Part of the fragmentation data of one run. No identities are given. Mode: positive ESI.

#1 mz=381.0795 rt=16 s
381.079 100
203.055 4
212.852 2
204.932 2
236.966 2
196.878 2
174.896 2
201.932 2
262.969 2
231.989 1
378.934 1
122.067 1
265.080 1
104.106 1
156.885 1
322.144 1
156.049 1
202.055 1
376.913 1
204.057 1
167.083 1
257.018 1

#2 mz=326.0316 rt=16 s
326.033 100
290.009 30
308.026 15
241.992 10
291.011 9
163.978 5
271.998 4
307.995 4
309.024 3
118.085 2
127.041 2
293.018 2
218.104 2
150.054 2
237.991 2
243.973 2
145.052 2
288.110 2
116.068 2
125.080 2
324.081 2
200.071 1

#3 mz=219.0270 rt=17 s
219.028 100
159.066 22
104.108 19
85.027 18
130.082 10
116.036 9
161.028 9
97.027 7
112.032 7
181.022 6
200.138 6
126.091 6
202.075 6

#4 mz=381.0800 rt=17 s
381.082 100
203.053 11
379.122 8
137.049 6
379.151 5
297.116 4
363.134 3
217.125 3
250.100 3
80.046 3
232.117 3
330.120 3
145.047 3
162.076 3
187.041 3
112.052 3
159.024 3
227.041 3
246.146 3
343.126 3
118.087 2
187.076 2

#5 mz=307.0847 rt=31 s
130.049 100
307.082 78
145.053 47
231.045 45
177.032 38
84.042 36
292.121 21
153.042 20
270.061 16
233.063 15
245.060 14
130.086 14
127.033 14
179.041 14
305.248 13
170.025 12
132.105 12
186.046 12
305.212 12
267.041 11
200.057 11
305.295 11

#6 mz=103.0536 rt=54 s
103.053 100
77.038 12
84.045 7
88.069 5
88.104 4

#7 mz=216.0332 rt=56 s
216.035 100
136.076 17
170.076 17
197.076 16
186.021 12
122.059 12
153.052 10
188.041 10
95.048 9
124.076 9
194.005 9
127.033 9
187.863 9
190.035 9
170.120 8
189.041 8
197.988 8
106.057 8
199.025 8
200.080 7
108.046 6
112.117 6

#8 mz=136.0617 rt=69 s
136.059 100
128.934 16
125.046 13
108.046 10
124.012 5

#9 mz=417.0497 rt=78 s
309.030 100
201.010 79
182.998 65
164.985 38
219.018 36
327.036 31
381.163 28
219.114 20
291.018 20
399.176 16
220.020 13
415.194 13
346.142 13
159.076 12
148.108 10
176.173 9
272.088 9
140.070 8
166.089 8
214.048 8
223.055 7
165.991 7

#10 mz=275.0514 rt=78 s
149.021 100
198.972 16
127.043 14
258.153 14
148.124 13
196.088 11
260.106 9
219.020 8
232.046 8
146.078 8
173.012 8
216.978 8
253.087 8
151.034 8
85.028 7
218.984 7
241.044 7
201.006 7
252.962 6
153.054 6
195.180 6
143.059 5

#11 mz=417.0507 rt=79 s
309.029 100
182.997 92
201.007 68
327.043 33
164.988 30
291.025 27
148.112 27
219.018 23
310.033 18
399.177 16
363.150 15
349.097 12
202.014 10
76.910 9
292.018 8
333.143 8
400.171 8
330.230 8
184.045 8
415.123 7
381.162 7
207.950 7

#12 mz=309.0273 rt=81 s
306.991 100
216.977 62
198.972 59
164.989 47
219.020 43
183.002 31
309.029 28
200.966 20
220.052 16
208.966 16
153.053 15
201.009 15
292.068 15
88.041 14
199.983 14
146.996 13
217.966 13
163.080 13
179.123 13
236.993 13
160.926 12
269.051 12

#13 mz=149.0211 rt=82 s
149.022 100
119.018 12
130.082 12
137.019 12
127.043 11
130.977 11
123.016 10
86.979 9
127.032 9
128.044 8
105.035 6
119.943 4

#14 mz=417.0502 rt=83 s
309.029 100
182.997 57
327.040 43
201.007 41
164.986 36
219.017 20
310.035 14
148.115 14
381.168 11
127.039 10
202.012 10
399.176 9
291.018 8
332.044 8
142.055 6
253.071 5
146.089 5
308.989 5
363.162 4
220.027 4
183.094 3
141.004 3

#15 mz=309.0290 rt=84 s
306.992 100
201.010 43
216.982 39
219.016 29
309.029 23
198.968 20
182.999 17
130.050 15
209.941 9
306.947 9
307.129 9
84.048 9
152.965 9
269.095 8
291.026 7
127.040 7
164.983 7
179.051 7
216.117 7
220.012 7
290.980 7
199.956 7

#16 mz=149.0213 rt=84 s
149.021 100
128.017 10
135.106 9
146.023 9
138.027 6
137.019 5
84.959 5
130.083 4
131.004 4
131.956 4
127.040 4

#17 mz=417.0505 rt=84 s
309.030 100
201.008 60
182.997 51
219.021 33
327.037 31
148.113 28
164.988 25
381.163 23
310.026 14
399.183 12
291.012 10
202.007 7
328.049 7
363.160 7
176.100 6
315.138 5
149.113 5
276.275 5
199.129 4
398.163 4
231.114 4
385.173 4

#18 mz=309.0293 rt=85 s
306.993 100
216.980 94
164.986 56
198.969 55
201.006 35
309.031 35
219.020 24
307.130 19
182.995 19
185.042 17
143.121 16
199.981 16
218.991 15
276.091 14
236.947 13
291.073 13
182.946 11
128.041 11
218.079 11
136.060 11
246.988 10
169.129 10

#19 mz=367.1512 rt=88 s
349.138 100
367.147 65
188.071 59
229.096 46
350.156 22
146.062 21
218.065 20
276.124 17
132.077 15
170.062 14
307.998 13
158.088 13
332.116 12
115.056 12
127.039 10
130.069 10
205.095 10
130.052 10
255.089 10
172.061 9
365.156 9
184.093 9

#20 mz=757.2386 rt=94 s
271.081 100
433.136 23
253.071 23
241.071 15
272.083 15
145.048 11
225.075 10
127.038 10
153.055 7
211.058 7
325.117 7
163.059 6
165.056 6
207.066 6
183.061 5
595.171 5
437.133 5
235.046 5
601.828 4
617.142 4
270.971 3
455.024 3

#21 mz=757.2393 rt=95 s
271.081 100
433.134 48
127.040 20
325.112 14
145.048 12
241.068 12
272.089 11
235.062 10
183.063 7
289.094 7
253.068 7
165.056 6
211.063 6
163.061 6
451.147 5
85.027 5
193.051 5
243.091 5
167.033 5
433.032 4
166.054 4
434.135 4

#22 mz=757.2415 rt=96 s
271.082 100
433.134 30
325.112 20
241.071 18
272.085 12
253.072 12
225.075 11
127.039 9
193.041 7
223.061 7
163.064 7
236.062 5
241.007 5
433.057 5
270.099 5
455.125 5
235.060 4
757.234 4
179.033 4
165.055 4
416.128 4
271.023 4

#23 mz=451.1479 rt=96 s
127.038 100
271.081 33
241.075 23
293.060 12
272.085 11
167.035 10
129.055 9
193.050 7
207.054 7
192.067 7
287.991 6
145.044 6
434.149 6
302.995 6
398.096 5
172.101 5
206.092 5
235.061 5
261.054 5
262.082 5
369.140 5
439.149 5

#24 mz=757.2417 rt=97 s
271.082 100
167.034 25
241.071 25
325.113 22
253.072 21
145.048 20
433.138 18
243.083 16
127.040 14
207.064 14
183.065 12
225.081 10
165.053 9
754.258 8
163.057 8
272.080 8
434.140 8
451.142 7
211.061 7
223.062 7
136.061 7
242.079 7

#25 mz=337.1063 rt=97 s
337.105 100
281.017 22
318.124 18
126.022 17
313.017 16
128.040 14
160.080 14
244.113 14
326.071 13
303.125 12
188.059 12
300.110 12
166.082 11
335.123 11
128.106 11
137.046 11
291.074 11
322.117 11
134.059 10
145.053 10
185.993 10
317.068 10

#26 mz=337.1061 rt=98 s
337.102 100
205.098 16
335.128 15
188.071 15
236.094 13
317.067 10
308.822 10
188.032 9
175.022 9
263.001 9
291.110 8
239.110 8
167.024 8
204.010 8
212.132 8
127.056 7
155.087 7
163.114 7
206.060 7
259.108 7
319.096 7
257.086 6

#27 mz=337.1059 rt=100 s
337.108 100
335.126 13
154.024 9
271.969 9
143.117 8
147.075 8
149.018 8
285.028 8
290.075 8
247.015 7
264.021 7
277.054 7
219.026 7
251.074 7
257.096 7
290.145 6
120.047 6
319.098 6
185.098 6
320.130 6
334.996 6
335.189 6

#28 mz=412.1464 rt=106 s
136.062 100
412.148 88
188.064 9
232.083 9
401.103 8
250.099 6
251.997 6
379.147 6
206.091 6
119.036 5
136.031 5
320.105 5
137.066 5
205.095 5
148.080 5
242.141 5
283.055 5
235.072 5
166.090 4
300.091 4
338.968 4
186.079 4

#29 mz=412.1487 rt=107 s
412.148 100
136.059 84
322.052 17
271.740 16
199.996 15
188.074 14
394.063 14
410.152 14
321.043 13
328.107 13
271.293 12
145.043 12
385.109 12
144.077 11
410.101 11
83.085 11
234.047 11
326.116 11
364.111 11
97.028 10
124.044 10
208.077 10

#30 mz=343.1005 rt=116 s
343.096 100
137.044 25
263.064 17
181.051 15
129.081 14
134.065 13
276.134 13
242.051 12
325.095 12
126.098 11
140.072 11
228.986 11
286.114 11
172.024 10
249.090 10
341.228 10
236.940 10
263.870 10
165.081 9
224.093 9
282.032 9
237.104 9

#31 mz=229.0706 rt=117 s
175.037 100
189.007 43
124.076 37
86.095 31
155.033 27
178.052 27
210.049 27
196.051 24
227.206 24
122.061 23
153.021 20
182.119 20
189.064 20
204.965 20
207.017 20
192.054 19
131.979 18
174.894 18
169.078 17
187.041 16

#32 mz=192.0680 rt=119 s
192.067 100
174.063 28
150.056 24
146.063 20
164.978 15
148.076 12
74.950 12
148.955 11
170.966 11
150.086 11
80.990 10
100.987 9
137.992 9
144.068 9
148.012 9
155.054 9
131.000 9
148.988 9
134.063 8
104.053 8
173.111 7
174.993 7

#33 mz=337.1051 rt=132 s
337.104 100
317.066 17
145.055 13
326.074 13
188.091 11
200.050 11
120.085 11
133.053 10
248.040 10
131.082 10
251.852 9
132.080 8
277.023 8
129.055 8
136.065 8
148.075 8
199.109 8
233.096 8
183.103 7
216.033 7
177.057 7
208.079 7

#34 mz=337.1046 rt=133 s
337.106 100
173.066 10
309.027 10
140.069 9
193.987 8
317.153 8
159.982 8
296.126 8
259.064 8
261.005 8
208.081 7
120.079 7
215.042 7
254.034 7
319.303 7
127.038 7
145.053 7
276.107 7
320.083 6
188.037 6
221.032 6
291.149 6

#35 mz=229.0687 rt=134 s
229.068 100
116.069 13
112.031 11
209.046 11
163.024 9
189.050 8
193.052 7
163.945 7
97.973 6
145.956 6
175.042 6
214.072 6
177.978 6
97.081 5
210.961 5
153.050 5
169.065 5
210.041 5
149.061 5
208.051 5
225.024 5
127.040 4

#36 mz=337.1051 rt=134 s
337.106 100
223.022 17
271.905 15
290.045 12
313.048 12
114.090 11
326.073 10
130.060 10
210.115 10
227.039 10
113.096 10
127.054 10
311.123 10
317.073 9
136.064 9
335.189 9
335.127 9
301.070 8
246.096 8
304.113 8
137.999 7
167.056 7

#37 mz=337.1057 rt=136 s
337.103 100
318.171 9
335.161 8
335.090 8
136.060 7
169.964 6
320.181 6
136.078 6
245.032 6
175.989 5
229.089 5
127.035 5
230.111 5
236.074 5
314.092 5
152.024 5
169.020 5
250.154 5
284.189 5
128.985 5
139.035 5
262.005 5

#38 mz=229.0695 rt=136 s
229.068 100
163.936 12
128.119 9
193.006 8
116.072 8
204.967 7
221.027 7
99.005 7
191.022 6
165.058 6
147.049 6
200.094 6
115.086 6
205.066 6
159.040 6
175.038 6
211.064 6
179.074 5
187.078 5
211.113 5
135.045 5
182.905 5

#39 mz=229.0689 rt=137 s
229.070 100
186.117 6
172.086 6
133.034 6
175.039 5
85.108 5
115.953 5
184.054 5
176.047 5
127.039 4
225.139 4
115.036 4
86.095 4
176.115 4
186.952 4
95.086 4
147.033 4
159.965 4
210.076 4
212.950 4
134.049 3
206.979 3

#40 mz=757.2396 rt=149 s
271.080 100
272.085 21
253.076 17
225.077 15
325.113 15
243.094 7
183.067 6
127.042 6
145.048 6
207.066 6
235.064 5
241.066 5
433.138 5
163.054 4
165.052 4
181.047 3
254.075 3
749.299 3
595.186 3
78.055 3
289.089 3
487.159 3

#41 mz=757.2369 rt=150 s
271.083 100
325.113 13
272.084 13
253.074 10
225.079 10
235.061 9
241.070 8
145.050 8
127.040 6
163.063 6
193.052 6
243.085 6
289.087 5
183.070 3
165.054 3
433.133 3
85.029 3
207.064 3
273.075 2

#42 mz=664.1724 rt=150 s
664.174 100
566.190 39
437.152 27
177.033 24
293.097 20
567.195 14
438.141 11
184.099 9
535.130 9
439.144 8
231.049 7
130.034 7
213.123 7
185.038 6
261.126 6
142.084 6
175.055 6
325.103 6
568.195 6
548.189 5
622.022 5
141.056 5

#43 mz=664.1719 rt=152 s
664.172 100
566.195 39
437.154 30
567.199 12
293.099 10
177.033 7
438.158 7
231.044 7
142.086 6
535.137 5
184.096 5
259.115 5
548.190 4
439.146 4
288.065 4
175.052 3
325.100 3
131.044 3
589.138 3
568.202 3
261.131 3
294.090 2

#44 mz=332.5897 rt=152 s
284.106 100
130.050 87
149.062 64
84.045 52
246.084 26
142.081 23
184.099 22
243.049 17
292.093 17
102.053 16
177.031 15
261.125 15
275.106 11
243.119 11
243.859 11
285.100 10
157.110 10
162.029 10
209.129 10
213.122 10
237.082 10
276.091 10

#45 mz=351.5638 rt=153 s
287.034 100
238.053 81
271.057 78
257.079 73
343.069 63
84.046 58
130.047 55
190.021 47
131.120 45
244.049 42
137.061 41
245.025 41
307.088 41
336.057 40
84.079 38
168.030 38
288.040 38
236.957 37
210.021 36
277.169 36
323.045 36
246.994 35

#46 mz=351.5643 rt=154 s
349.143 100
211.072 90
236.201 88
192.030 85
184.988 79
272.086 79
321.162 79
224.044 77
257.080 77
189.043 75
84.043 69
218.037 69
228.021 69
265.053 69
298.280 67
188.073 62
313.053 62
154.089 60
255.017 60
270.074 60
103.043 58
239.011 58

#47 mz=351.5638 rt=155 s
287.045 100
181.064 91
211.066 81
323.052 71
84.044 66
321.048 60
224.069 57
91.055 50
130.049 50
154.940 48
196.036 48
258.032 48
262.094 48
184.065 45
295.262 45
227.029 43
257.074 43
297.140 43
188.059 41
190.014 41
274.057 41
290.069 41

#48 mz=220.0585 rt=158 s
220.061 100
202.049 15
203.128 9
128.071 6
197.102 6
204.065 5
203.101 5
184.102 4
186.128 4
178.008 4
82.974 4
201.025 4
128.986 3
180.061 3
195.020 3
167.029 3
198.996 3
150.062 3
200.158 3
207.060 2

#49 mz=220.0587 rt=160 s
220.056 100
202.050 33
198.055 12
176.038 11
149.016 10
178.043 9
130.075 9
148.093 7
177.105 7
180.973 5
158.060 5
116.052 4
203.042 4

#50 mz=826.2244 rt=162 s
826.222 100
503.158 51
437.154 45
535.123 21
238.074 18
772.201 18
243.041 15
220.058 14
259.110 13
176.071 12
357.089 12
317.071 11
808.216 10
630.237 9
184.097 9
632.222 9
505.156 9
504.155 9
256.080 9
361.072 8
194.087 8
226.073 8

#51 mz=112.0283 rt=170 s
112.027 100
97.029 35
88.023 26
93.021 24
99.019 13
84.013 13
99.078 12
110.037 10
97.010 7
107.014 6
95.085 5

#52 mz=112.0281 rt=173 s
112.027 100
93.022 38
75.009 27
102.029 16
84.015 14
94.067 13

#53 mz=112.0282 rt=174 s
112.029 100
93.021 56
84.015 13
97.031 11
91.028 10
101.025 6

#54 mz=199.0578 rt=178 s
199.058 100
138.028 11
183.109 10
128.924 9
196.061 9
164.056 7
154.030 7
106.993 7
180.062 6
114.966 6
174.967 4

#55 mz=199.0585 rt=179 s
199.059 100
155.046 18
161.061 14
152.046 11
181.092 11
182.116 10

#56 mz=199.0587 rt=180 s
199.057 100
152.071 11
149.013 10
110.062 9
142.052 8
156.978 8
121.035 7
124.036 7
131.976 7
183.101 7
144.974 6
158.002 5
181.134 5
148.934 4
156.065 3

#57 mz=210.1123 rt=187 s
210.110 100
193.083 35
136.078 32
195.113 12
170.048 10
193.062 9
155.001 8
205.048 7
145.010 5
167.027 5

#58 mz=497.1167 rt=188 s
136.062 100
428.038 55
497.114 51
348.073 34
437.154 18
177.034 15
261.125 13
429.044 9
306.076 9
334.130 9
349.078 8
130.046 6
259.119 6
231.047 6
159.060 6
137.065 5
184.098 5
237.083 5
429.012 5
185.040 5
433.093 5
362.133 5

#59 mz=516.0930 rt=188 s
136.062 100
516.086 57
192.061 15
514.175 14
193.073 13
171.067 13
498.248 13
221.140 12
210.093 12
272.081 12
493.422 12
97.028 11
497.231 11
349.052 11
140.073 10
291.133 10
323.062 10
363.072 10
87.054 9
111.044 9
145.053 9
368.860 9

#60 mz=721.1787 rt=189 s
721.181 100
192.065 34
703.170 33
289.082 32
231.042 30
235.023 28
323.070 24
628.132 22
397.114 16
177.030 15
396.071 15
211.021 15
220.063 12
127.043 11
148.081 10
424.063 10
525.112 9
574.125 8
379.098 7
145.051 7
704.191 7
718.232 7

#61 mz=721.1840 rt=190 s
721.182 100
397.114 47
703.178 27
127.038 14
704.178 11
192.067 9
379.104 8
271.084 8
231.044 8
559.163 7
398.115 7
560.191 7
718.223 7
719.211 5
592.136 5
705.193 5
719.293 5
85.032 4
705.232 4
274.090 4
628.134 4
145.051 4

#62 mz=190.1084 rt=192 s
144.104 100
190.105 51
118.091 14
174.094 11
149.027 10
105.951 9
84.959 8
160.024 7
145.102 5

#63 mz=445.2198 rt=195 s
445.218 100
220.136 31
409.199 29
427.207 28
127.037 22
192.099 20
443.109 19
254.082 14
391.189 14
130.049 14
345.184 13
373.176 12
166.052 12
443.225 12
217.067 12
434.120 11
373.152 11
184.148 11
146.096 11
153.066 11
316.096 10
438.231 10

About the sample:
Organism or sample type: Mus musculus
Instrument: maXis
Preparation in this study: Tissue and biofluid extracts analysed by LC-MS/MS on a Bruker maXis qTOF; dilution series and pooled mixes included as quality controls.
Treatment: saline, Streptococcus
Material: liver
Dataset: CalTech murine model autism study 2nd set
